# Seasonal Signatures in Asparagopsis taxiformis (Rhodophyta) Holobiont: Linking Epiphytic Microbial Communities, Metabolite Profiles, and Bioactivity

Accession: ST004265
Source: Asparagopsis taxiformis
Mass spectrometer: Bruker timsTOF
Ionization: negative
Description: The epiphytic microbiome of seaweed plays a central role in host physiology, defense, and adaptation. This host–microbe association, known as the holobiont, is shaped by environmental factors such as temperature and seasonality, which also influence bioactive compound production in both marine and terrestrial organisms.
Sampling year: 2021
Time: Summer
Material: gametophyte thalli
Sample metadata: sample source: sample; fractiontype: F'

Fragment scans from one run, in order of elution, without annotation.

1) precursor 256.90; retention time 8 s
strong (>30%): 176.94

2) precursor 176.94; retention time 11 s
strong (>30%): 158.93

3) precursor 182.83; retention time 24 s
strong (>30%): 182.82 101.93

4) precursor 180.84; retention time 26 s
strong (>30%): 180.84
medium (5-30%): 180.83 100.92

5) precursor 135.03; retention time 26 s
strong (>30%): 134.90

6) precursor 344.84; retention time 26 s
strong (>30%): 126.91

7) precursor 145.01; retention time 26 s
strong (>30%): 101.02

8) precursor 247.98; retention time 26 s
strong (>30%): 126.91 101.51

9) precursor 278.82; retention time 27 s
strong (>30%): 172.84 126.91
medium (5-30%): 200.84 162.84

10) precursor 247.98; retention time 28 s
strong (>30%): 126.91

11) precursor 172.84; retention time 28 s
strong (>30%): 172.84 128.89

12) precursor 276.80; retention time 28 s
strong (>30%): 276.80 126.90
medium (5-30%): 216.83 177.87 172.84 170.85 160.84 138.92 136.92
weak (<5%): 148.92

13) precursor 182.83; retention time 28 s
strong (>30%): 182.83
medium (5-30%): 136.92

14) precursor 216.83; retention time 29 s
strong (>30%): 172.84
medium (5-30%): 174.84

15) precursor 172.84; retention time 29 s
strong (>30%): 172.84 128.89
medium (5-30%): 157.97 154.95
weak (<5%): 167.57

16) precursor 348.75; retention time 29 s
strong (>30%): 268.83 224.84 222.84 144.91 142.91 126.90
medium (5-30%): 266.83 188.92 172.84 144.93

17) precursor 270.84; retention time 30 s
strong (>30%): 188.92 146.93 144.93 126.91
medium (5-30%): 270.91 190.92
weak (<5%): 214.01 191.92 147.93 145.93

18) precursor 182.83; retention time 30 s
strong (>30%): 126.91
medium (5-30%): 182.83 181.05 138.92
weak (<5%): 180.84 180.05 162.96 137.10 136.92 136.04

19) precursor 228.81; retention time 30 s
strong (>30%): 126.90
medium (5-30%): 228.81

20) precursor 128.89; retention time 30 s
strong (>30%): 126.91

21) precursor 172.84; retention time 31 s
strong (>30%): 172.84 128.89
medium (5-30%): 172.81 157.95
weak (<5%): 173.07 172.68 142.00 126.90

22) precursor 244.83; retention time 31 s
strong (>30%): 172.84 126.90
medium (5-30%): 113.06 110.02

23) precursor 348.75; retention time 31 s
strong (>30%): 268.83 266.83 224.84 222.84 144.91 142.91 126.90
medium (5-30%): 226.84 218.83 172.84

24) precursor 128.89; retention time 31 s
strong (>30%): 126.91

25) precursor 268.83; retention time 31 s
strong (>30%): 144.93 126.91
medium (5-30%): 221.83 220.83 208.92 190.92 188.92 146.93
weak (<5%): 252.90 209.01

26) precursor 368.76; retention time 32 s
strong (>30%): 218.83 184.82 174.84 172.84 126.91
medium (5-30%): 339.83 309.81 210.13 204.91 182.82

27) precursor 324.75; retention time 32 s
strong (>30%): 218.83 126.90
medium (5-30%): 186.09 184.82 174.84

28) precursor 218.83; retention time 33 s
strong (>30%): 174.84
medium (5-30%): 126.91
weak (<5%): 172.84

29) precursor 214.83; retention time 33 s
strong (>30%): 172.84 170.85

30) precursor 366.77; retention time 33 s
strong (>30%): 204.91 172.84 170.85 126.90

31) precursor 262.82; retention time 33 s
strong (>30%): 220.83 218.83 126.91
medium (5-30%): 174.84 172.84
weak (<5%): 170.85

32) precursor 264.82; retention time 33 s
strong (>30%): 220.83 218.83 126.90
medium (5-30%): 174.84 172.84

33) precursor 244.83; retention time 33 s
strong (>30%): 172.84 126.90 125.01

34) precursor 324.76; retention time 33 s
strong (>30%): 218.83 126.91
medium (5-30%): 244.89

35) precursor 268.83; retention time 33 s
strong (>30%): 151.00 126.91 123.01

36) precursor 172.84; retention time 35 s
strong (>30%): 172.96 172.84 128.89 126.91

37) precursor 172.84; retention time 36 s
strong (>30%): 172.84 128.90

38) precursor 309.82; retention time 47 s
strong (>30%): 126.91

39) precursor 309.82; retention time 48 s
strong (>30%): 126.91
medium (5-30%): 126.42

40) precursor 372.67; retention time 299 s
strong (>30%): 160.84

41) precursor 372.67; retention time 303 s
strong (>30%): 160.84

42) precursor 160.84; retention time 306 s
strong (>30%): 116.95

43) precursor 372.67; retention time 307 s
strong (>30%): 160.84

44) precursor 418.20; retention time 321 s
strong (>30%): 418.20 324.10 252.09 190.10 163.09 148.07 126.90 116.93

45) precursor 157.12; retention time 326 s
strong (>30%): 157.12

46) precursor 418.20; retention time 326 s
strong (>30%): 418.20 310.13 190.10 163.09
medium (5-30%): 252.09 218.09

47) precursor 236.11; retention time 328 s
strong (>30%): 177.09

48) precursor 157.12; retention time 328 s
strong (>30%): 116.95

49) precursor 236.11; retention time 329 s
strong (>30%): 193.12

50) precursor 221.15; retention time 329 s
strong (>30%): 221.15 220.15

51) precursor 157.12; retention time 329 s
strong (>30%): 157.12 139.11

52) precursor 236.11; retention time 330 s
strong (>30%): 192.12

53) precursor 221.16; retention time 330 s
strong (>30%): 221.16

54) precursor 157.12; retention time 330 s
strong (>30%): 157.12

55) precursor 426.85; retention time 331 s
strong (>30%): 354.87 236.97
medium (5-30%): 165.01 126.91

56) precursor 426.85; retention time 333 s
strong (>30%): 236.97 234.99
medium (5-30%): 426.85 356.86 354.86 260.94 222.99 179.00

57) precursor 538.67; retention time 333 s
strong (>30%): 126.90

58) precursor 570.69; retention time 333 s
strong (>30%): 378.81 376.82 374.81 332.82 330.83 298.90 296.90
medium (5-30%): 414.75 252.92 126.90

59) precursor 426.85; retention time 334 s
strong (>30%): 354.87 236.97
medium (5-30%): 258.94 208.01

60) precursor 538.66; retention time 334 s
strong (>30%): 237.95 126.90

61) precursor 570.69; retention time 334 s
strong (>30%): 376.81 332.82 298.90 296.90 252.92 126.91
medium (5-30%): 456.74 378.81 374.82 334.82

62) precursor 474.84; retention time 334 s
strong (>30%): 208.00 126.90
medium (5-30%): 251.99 208.97 164.01

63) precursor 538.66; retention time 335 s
strong (>30%): 126.91 116.93

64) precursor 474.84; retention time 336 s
strong (>30%): 208.00 126.91
medium (5-30%): 266.01 251.99 236.97 233.01 223.03 164.01 141.02 137.02

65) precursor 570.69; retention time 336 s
strong (>30%): 376.81 332.82 298.90 296.91
medium (5-30%): 378.81 374.82 334.82 297.91 252.92 126.90

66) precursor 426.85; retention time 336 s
strong (>30%): 243.92 236.97 234.99 207.96

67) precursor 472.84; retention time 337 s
strong (>30%): 208.00 126.91
medium (5-30%): 236.97 234.99 209.00 194.02
weak (<5%): 315.90 313.91 208.97 151.93

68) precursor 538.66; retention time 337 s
strong (>30%): 355.96 298.92 126.91

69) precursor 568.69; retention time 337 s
strong (>30%): 376.81 332.82 298.90 296.90
medium (5-30%): 378.81 374.82 330.82 297.91 252.91 217.99

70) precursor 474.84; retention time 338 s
strong (>30%): 208.00 126.91
medium (5-30%): 236.97 210.01 209.01 164.01 108.02
weak (<5%): 251.99 250.98 192.98

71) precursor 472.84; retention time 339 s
strong (>30%): 208.00 126.91
medium (5-30%): 308.93 306.92 251.99 236.97 192.98 177.99 164.01 108.02

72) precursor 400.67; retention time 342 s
strong (>30%): 294.90

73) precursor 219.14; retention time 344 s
strong (>30%): 135.03

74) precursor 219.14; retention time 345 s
strong (>30%): 219.14

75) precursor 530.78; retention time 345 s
strong (>30%): 420.84 419.83 417.84 340.91 338.91 252.75 250.75
medium (5-30%): 450.85 394.86 184.82

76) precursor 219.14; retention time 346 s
strong (>30%): 219.14
medium (5-30%): 174.84

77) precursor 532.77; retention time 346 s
strong (>30%): 450.85 421.83 419.83 372.94 340.92 252.75 250.75 126.90
medium (5-30%): 370.95 369.92

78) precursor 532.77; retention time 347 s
strong (>30%): 452.85 421.83 419.83 370.94 340.91 252.75
medium (5-30%): 372.94 339.92 297.89 126.90

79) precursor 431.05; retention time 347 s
strong (>30%): 126.91
medium (5-30%): 357.87

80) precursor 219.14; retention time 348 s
strong (>30%): 219.14
medium (5-30%): 174.84

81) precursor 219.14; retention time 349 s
strong (>30%): 219.14
medium (5-30%): 172.94

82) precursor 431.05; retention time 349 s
strong (>30%): 126.91
medium (5-30%): 384.10 231.09

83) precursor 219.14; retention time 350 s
strong (>30%): 219.14
medium (5-30%): 173.13

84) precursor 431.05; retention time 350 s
strong (>30%): 126.91

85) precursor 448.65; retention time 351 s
strong (>30%): 126.90

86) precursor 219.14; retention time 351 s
strong (>30%): 219.14

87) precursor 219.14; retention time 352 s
strong (>30%): 219.14
medium (5-30%): 218.82

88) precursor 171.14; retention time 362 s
strong (>30%): 171.14

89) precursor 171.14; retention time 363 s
strong (>30%): 171.14

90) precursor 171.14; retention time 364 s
strong (>30%): 171.14

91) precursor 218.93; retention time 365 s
strong (>30%): 126.90
medium (5-30%): 218.93

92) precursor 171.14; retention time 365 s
strong (>30%): 171.14 171.14

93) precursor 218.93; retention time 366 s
strong (>30%): 126.91
medium (5-30%): 218.93

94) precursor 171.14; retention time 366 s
strong (>30%): 171.14

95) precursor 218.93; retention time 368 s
strong (>30%): 126.91
medium (5-30%): 219.14

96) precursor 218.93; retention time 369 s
strong (>30%): 126.91
medium (5-30%): 219.14 218.93 174.84

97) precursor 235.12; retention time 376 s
strong (>30%): 235.12 177.09

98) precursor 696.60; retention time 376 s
strong (>30%): 480.76 479.76 478.76 312.84 310.83
medium (5-30%): 477.77 476.77 314.83 313.83 311.84

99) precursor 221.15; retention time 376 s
strong (>30%): 221.15

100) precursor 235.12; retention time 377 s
strong (>30%): 218.09
